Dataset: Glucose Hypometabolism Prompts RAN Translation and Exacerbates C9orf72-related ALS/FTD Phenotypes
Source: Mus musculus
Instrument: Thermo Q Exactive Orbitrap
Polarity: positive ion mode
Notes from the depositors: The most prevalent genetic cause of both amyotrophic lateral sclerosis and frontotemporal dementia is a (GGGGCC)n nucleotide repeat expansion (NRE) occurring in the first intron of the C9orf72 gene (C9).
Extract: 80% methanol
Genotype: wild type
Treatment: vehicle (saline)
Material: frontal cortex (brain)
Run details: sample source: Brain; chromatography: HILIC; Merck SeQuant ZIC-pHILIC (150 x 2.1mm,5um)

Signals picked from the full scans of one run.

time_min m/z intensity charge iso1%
1.98 687.429 1.1e6 2 73
1.98 621.390 1.1e6 2 59
1.98 731.455 1.0e6 2 72
2.01 577.364 6.5e5 2 54
2.03 219.173 1.1e6 1 15
2.03 236.200 8.4e5 1 15
2.03 599.377 7.9e5 2 58
2.03 555.351 4.4e5 2 50
2.05 384.294 8.9e5 1 19
2.05 306.262 3.6e5 1 21
2.09 212.142 4.1e5 1 19
2.11 288.288 1.5e7 1 19
2.11 309.226 1.9e6 1 14
2.11 326.252 1.9e6 1 16
2.11 266.159 3.6e5 1 11
2.14 239.088 1.1e6 1 10
2.14 331.207 8.1e5 1 15
2.16 217.106 5.3e5 1 11
2.16 234.133 3.9e5 1 11
2.18 163.132 3.0e6 - -
2.18 268.211 5.4e5 1 12
2.20 251.184 5.9e6 1 13
2.20 273.166 1.3e6 1 12
2.22 347.202 4.2e5 1 14
2.22 520.331 3.7e5 1 23
2.25 325.220 7.3e5 1 17
2.25 342.247 4.3e5 1 16
2.29 83.060 4.9e6 - -
2.29 476.304 6.5e5 1 22
2.31 432.278 1.3e6 1 19
2.36 388.252 2.3e6 1 17
2.36 193.143 1.2e6 1 9
2.36 210.169 4.7e5 1 9
2.40 344.226 3.3e6 1 15
2.49 300.200 2.2e6 1 13
2.49 283.174 6.1e5 1 13
2.53 83.060 3.9e6 - -
2.60 239.148 1.6e6 1 11
2.60 256.174 1.6e6 1 10
2.62 192.159 8.4e5 1 10
2.72 83.060 3.5e6 - -
2.74 195.122 4.5e6 1 9
2.74 212.148 1.1e6 1 8
2.74 124.075 1.1e6 1 8
2.74 217.104 5.6e5 1 8
2.76 83.060 3.9e6 - -
2.76 292.262 6.5e5 - -
2.83 138.091 1.7e6 1 9
2.83 198.052 6.0e5 1 5
2.83 239.078 5.0e5 1 8
2.90 81.044 1.6e6 - -
2.92 151.096 2.6e6 1 6
2.92 264.231 1.7e6 1 18
2.92 244.262 1.2e6 1 15
2.92 168.122 1.2e6 1 7
2.92 173.078 4.6e5 - -
2.94 323.224 4.9e5 - -
3.03 250.215 6.0e5 1 17
3.23 83.060 3.0e6 - -
3.36 83.060 3.8e6 - -
3.36 219.173 4.1e5 1 15
3.38 130.159 1.3e6 - -
3.42 153.065 4.3e5 - -
3.44 144.982 5.2e5 1 6
3.46 123.055 6.3e7 1 7
3.46 158.153 8.2e5 - -
3.46 124.052 4.8e5 - -
3.49 118.086 6.2e5 - -
3.51 95.060 6.1e5 - -
3.55 164.081 7.1e5 1 9
3.57 83.060 4.1e6 - -
3.57 161.091 5.6e5 1 8
3.59 81.044 1.6e6 - -
3.59 296.098 5.7e5 1 11
3.61 83.060 3.5e6 - -
3.63 153.065 1.4e6 1 8
3.77 96.044 9.5e5 1 6
3.93 126.127 4.3e5 1 10
3.99 83.060 3.2e6 - -
3.99 222.184 1.1e6 1 15
3.99 250.092 6.7e5 1 10
4.11 81.045 1.6e6 - -
4.11 95.060 7.1e5 - -
4.22 83.060 3.3e6 - -
4.27 81.045 1.7e6 - -
4.27 208.169 1.4e6 1 13
4.29 83.060 3.6e6 - -
4.43 132.101 4.9e5 - -
4.47 246.169 9.3e5 - -
4.52 123.055 2.1e6 - -
4.54 168.065 2.7e6 1 9
4.54 150.054 8.5e5 1 9
4.63 247.165 1.5e6 1 13
4.65 130.159 8.2e6 1 0
4.67 81.044 1.6e6 - -
4.67 131.162 7.2e5 1 4
4.67 95.060 7.1e5 - -
4.72 105.042 6.5e5 1 5
4.74 130.086 5.5e5 1 7
4.79 81.045 1.4e6 - -
4.83 83.060 3.6e6 - -
4.83 257.098 3.6e6 1 11
4.83 173.080 5.6e5 1 9
4.83 238.179 4.7e5 1 15
4.85 252.143 2.4e6 1 11
4.85 235.117 1.9e6 1 11
4.85 217.106 1.6e6 1 10
4.88 81.044 1.4e6 - -
4.90 83.060 5.1e6 - -
5.03 232.153 6.3e6 1 12
5.03 81.044 1.4e6 - -
5.05 123.055 1.6e6 - -
5.09 150.112 3.8e6 1 6
5.11 83.060 5.3e6 - -
5.15 102.127 4.3e5 - -
5.17 294.099 5.6e5 - -
5.19 268.115 1.7e6 1 13
5.21 269.100 3.2e6 - -
5.21 268.079 5.2e5 - -
5.21 565.166 3.5e5 1 24
5.23 268.118 2.1e6 1 11
5.23 543.184 7.6e5 - -
5.23 309.129 5.5e5 1 15
5.23 234.076 5.1e5 - -
5.25 118.086 8.0e5 - -
5.27 268.103 3.0e8 1 11
5.27 479.190 2.5e6 1 19
5.27 158.153 7.1e5 - -
5.29 312.109 5.2e5 - -
5.31 180.137 4.4e6 1 13
5.33 236.163 2.0e6 1 16
5.37 83.060 5.2e6 - -
5.37 137.058 5.8e5 - -
5.39 172.132 8.1e5 1 12
5.39 95.060 5.5e5 - -
5.41 224.163 3.8e5 1 14
5.43 81.044 1.6e6 - -
5.43 137.058 8.6e5 1 6
5.43 177.088 6.7e5 1 10
5.43 113.070 6.6e5 - -
5.45 136.061 4.3e7 1 6
5.52 114.066 1.9e7 - -
5.54 83.060 4.5e6 - -
5.60 114.061 3.7e5 - -
5.62 123.055 1.6e6 - -
5.67 270.169 4.5e5 1 17
5.69 114.066 9.1e7 1 0
5.69 227.124 2.3e7 1 9
5.69 115.069 4.3e6 1 2
5.69 172.119 1.6e6 1 7
5.69 136.048 1.6e6 1 4
5.69 115.063 1.0e6 1 5
5.69 249.106 3.6e5 1 8
5.71 123.055 1.4e6 - -
5.71 228.121 4.9e5 1 6
5.73 115.069 3.6e6 1 2
5.77 146.117 5.2e6 1 8
5.77 130.086 1.3e6 1 8
5.77 95.060 6.3e5 - -
5.77 124.086 5.4e5 - -
5.86 218.138 1.2e7 1 11
5.88 102.127 8.8e5 1 7
5.93 83.060 3.7e6 - -
5.93 158.117 2.2e6 1 9
5.93 81.044 1.3e6 - -
5.95 241.154 4.2e6 1 13
5.95 143.081 8.7e5 1 6
5.97 138.054 8.1e5 1 8
5.99 83.060 3.9e6 - -
5.99 234.076 8.9e5 1 8
6.01 171.112 1.0e6 - -
6.01 104.070 8.1e5 1 5
6.01 144.982 3.9e5 - -
6.06 229.154 1.5e6 1 11
6.10 118.086 9.7e5 - -
6.10 250.104 5.0e5 - -
6.12 139.050 4.8e5 1 6
6.12 310.146 4.1e5 1 12
6.14 138.042 8.3e5 - -
6.18 195.098 1.6e6 - -
6.18 273.083 1.3e6 1 11
6.18 166.122 7.4e5 - -
6.18 210.148 4.5e5 1 13
6.21 137.045 6.9e7 1 6
6.21 159.027 1.7e7 1 5
6.21 175.001 4.6e6 1 5
6.21 200.053 4.5e6 1 9
6.21 271.073 2.1e6 1 13
6.21 123.055 1.4e6 - -
6.21 178.072 1.4e6 1 8
6.21 138.042 9.5e5 1 6
6.23 295.065 6.8e6 1 10
6.23 116.107 6.8e5 1 8
6.25 181.009 7.1e5 1 6
6.25 311.039 4.3e5 1 9
6.29 124.086 4.9e5 - -
6.38 182.080 7.8e5 1 9
6.42 102.066 4.9e5 1 3
6.49 144.101 2.5e6 1 8
6.49 178.122 2.0e6 1 12
6.55 262.164 2.5e6 1 12
6.58 118.086 9.3e5 - -
6.60 166.086 1.9e7 1 10
6.60 105.042 6.8e5 - -
6.62 120.080 4.3e6 1 9
6.62 76.075 1.4e6 1 4
6.62 123.055 1.3e6 - -
6.62 268.103 7.2e5 - -
6.62 207.112 5.2e5 1 11
6.62 210.049 3.8e5 1 10
6.64 114.091 1.1e6 - -
6.66 118.086 8.0e5 - -
6.68 196.133 4.1e6 1 12
6.70 104.070 5.0e5 - -
6.73 118.122 2.2e6 1 8
6.73 204.114 1.3e6 1 9
6.75 86.096 1.3e6 1 7
6.75 205.120 7.2e5 - -
6.77 204.122 2.2e8 1 10
6.77 83.060 4.5e6 - -
6.81 132.101 2.5e7 1 6
6.81 173.128 8.3e5 1 10
6.85 136.075 2.8e6 1 8
6.85 152.106 1.9e6 1 12
6.89 83.060 3.8e6 - -
6.91 118.081 4.0e5 - -
6.91 102.091 3.9e5 - -
6.96 118.086 7.2e7 1 6
6.96 176.139 7.4e6 1 7
6.98 104.070 6.9e5 - -
7.00 137.045 3.5e7 1 5
7.00 291.069 1.1e7 1 11
7.00 307.042 3.4e6 1 11
7.00 332.095 2.8e6 1 12
7.00 123.055 1.2e6 - -
7.00 138.042 5.1e5 - -
7.02 269.087 2.2e7 1 11
7.02 220.117 9.2e6 1 9
7.02 242.099 4.1e6 1 10
7.02 559.148 2.9e6 1 23
7.02 537.167 1.7e6 1 24
7.02 178.072 7.2e5 1 9
7.02 575.122 3.8e5 1 24
7.04 245.148 5.5e5 1 11
7.08 327.140 3.1e6 1 12
7.08 248.148 2.9e6 1 13
7.08 136.061 5.8e5 - -
7.10 114.091 1.2e6 - -
7.10 86.096 1.2e6 1 5
7.12 133.105 1.0e6 - -
7.12 212.127 8.4e5 1 13
7.12 138.054 4.0e5 - -
7.16 133.071 4.7e5 - -
7.18 155.053 2.9e6 - -
7.21 151.086 1.5e6 1 8
7.21 116.070 5.7e5 1 5
7.23 162.075 1.7e7 1 7
7.23 83.060 3.2e6 - -
7.23 130.049 9.0e5 1 5
7.27 138.054 7.0e6 1 8
7.32 171.076 6.8e5 1 8
7.36 245.160 1.9e6 1 10
7.42 141.065 2.8e6 1 7
7.47 133.031 7.1e5 - -
7.49 130.159 1.4e6 - -
7.49 302.145 6.4e5 1 12
7.51 83.060 3.8e6 - -
7.51 487.176 1.9e6 1 20
7.51 188.070 1.2e6 1 12
7.53 244.092 7.9e6 1 10
7.53 112.050 3.8e6 1 4
7.53 205.096 2.7e6 1 12
7.53 266.074 1.2e6 1 11
7.55 150.058 1.6e7 1 0
7.55 133.031 1.7e6 1 5
7.55 151.061 8.7e5 1 2
7.55 138.091 7.1e5 1 8
7.55 104.052 3.5e5 - -
7.58 286.104 6.3e5 1 11
7.64 83.060 3.3e6 - -
7.73 203.138 1.5e6 1 9
7.77 227.085 5.5e5 1 5
7.79 282.119 1.8e6 1 11
7.79 176.128 5.8e5 1 9
7.86 130.086 3.2e6 1 7
7.86 105.042 8.7e5 - -
7.86 144.982 7.1e5 1 5
7.86 148.096 6.6e5 1 7
7.88 104.070 1.1e6 1 5
7.88 166.107 5.2e5 1 8
7.90 74.096 5.4e5 1 5
7.98 132.076 3.5e5 1 6
8.00 171.112 1.0e6 - -
8.00 187.107 8.4e5 1 9
8.04 72.081 6.1e5 1 5
8.06 118.086 1.7e7 1 6
8.06 212.094 2.7e6 - -
8.06 241.154 2.7e6 1 13
8.06 182.117 1.5e6 1 11
8.08 104.107 4.1e6 - -
8.08 114.066 1.6e6 - -
8.08 159.112 5.0e5 1 7
8.10 198.088 6.8e6 1 6
8.10 83.060 2.8e6 - -
8.10 194.117 1.1e6 1 13
8.10 166.086 1.1e6 1 10
8.10 160.096 1.0e6 1 7
8.10 157.097 8.0e5 1 8
8.10 203.138 5.4e5 1 12
8.12 116.070 7.8e7 1 6
8.12 284.098 2.2e6 1 11
8.12 306.080 1.8e6 1 11
8.12 70.065 6.5e5 1 4
8.12 322.054 5.5e5 1 12
8.14 152.056 1.2e6 1 6
8.14 299.117 3.7e5 1 7
8.17 104.107 3.8e7 - -
8.17 231.169 3.1e6 1 11
8.17 116.066 5.1e5 1 5
8.19 170.092 2.6e6 - -
8.19 124.087 5.6e5 - -
8.19 88.075 4.7e5 1 6
8.21 168.101 3.1e6 1 9
8.21 181.028 1.4e6 - -
8.21 165.050 4.9e5 1 13
8.23 83.060 2.5e6 - -
8.23 219.097 7.9e5 1 9
8.23 241.078 5.6e5 1 9
8.25 229.154 1.3e6 1 10
8.25 222.054 7.7e5 - -
8.27 104.107 9.4e7 1 6
8.29 148.113 8.1e5 - -
8.29 105.104 3.7e5 1 7
8.31 95.060 4.1e5 - -
8.31 190.143 3.7e5 1 9
8.33 104.107 1.5e8 1 3
8.33 162.112 4.6e6 - -
8.35 123.055 1.1e6 - -
8.35 114.091 1.0e6 - -
8.35 105.104 3.9e5 1 7
8.37 143.081 5.0e5 - -
8.43 81.044 1.1e6 - -
8.45 83.060 3.3e6 - -
8.45 162.121 6.0e5 - -
8.45 146.081 4.2e5 - -
8.47 160.133 2.2e7 1 8
8.47 114.091 1.0e6 - -
8.49 162.112 2.4e8 1 8
8.49 163.109 9.2e5 - -
8.49 211.068 8.9e5 1 7
8.51 146.117 3.1e7 1 7
8.51 189.086 6.5e5 - -
8.51 74.096 3.5e5 - -
8.53 168.101 8.8e6 1 9
8.57 265.211 5.4e5 - -
8.59 104.107 2.9e8 1 0
8.59 105.110 1.8e7 1 2
8.59 207.206 6.0e5 - -
8.59 270.201 5.9e5 - -
8.68 148.113 8.5e5 1 7
8.70 136.075 8.3e5 1 10
8.70 86.096 5.6e5 - -
8.72 182.081 7.0e6 1 10
8.72 265.111 6.0e5 1 11
8.72 165.054 5.9e5 - -
8.76 104.104 4.2e5 - -
8.82 86.096 3.2e6 - -
8.82 144.065 4.0e5 1 8
8.84 104.107 4.3e7 - -
8.84 122.081 1.3e6 1 4
8.84 173.091 7.2e5 1 7
8.87 161.092 4.2e6 1 6
8.89 83.060 2.6e6 - -
8.89 130.159 1.5e6 - -
8.89 134.117 4.5e5 1 9
8.91 139.050 4.7e6 1 6
8.91 86.096 3.7e6 1 6
8.91 118.086 3.4e6 1 5
8.91 187.036 2.8e6 1 5
8.91 112.999 6.4e5 - -
8.91 209.018 6.3e5 1 4
8.93 170.092 5.0e6 1 10
8.93 175.107 4.3e6 1 7
8.93 123.055 1.1e6 - -
8.93 114.091 1.0e6 - -
8.93 244.128 8.1e5 1 11
8.99 157.060 1.3e6 1 7
8.99 144.982 9.0e5 - -
9.04 176.127 3.8e5 1 8
9.06 203.102 5.4e5 1 7
9.06 213.098 4.0e5 1 6
9.08 106.086 2.0e6 - -
9.10 204.122 6.6e5 - -
9.10 116.070 6.1e5 1 6
9.14 106.086 4.4e6 - -
9.14 176.091 4.3e6 1 8
9.14 385.127 1.1e6 1 15
9.16 104.070 1.6e6 - -
9.16 252.143 5.6e5 1 9
9.16 146.980 4.0e5 - -
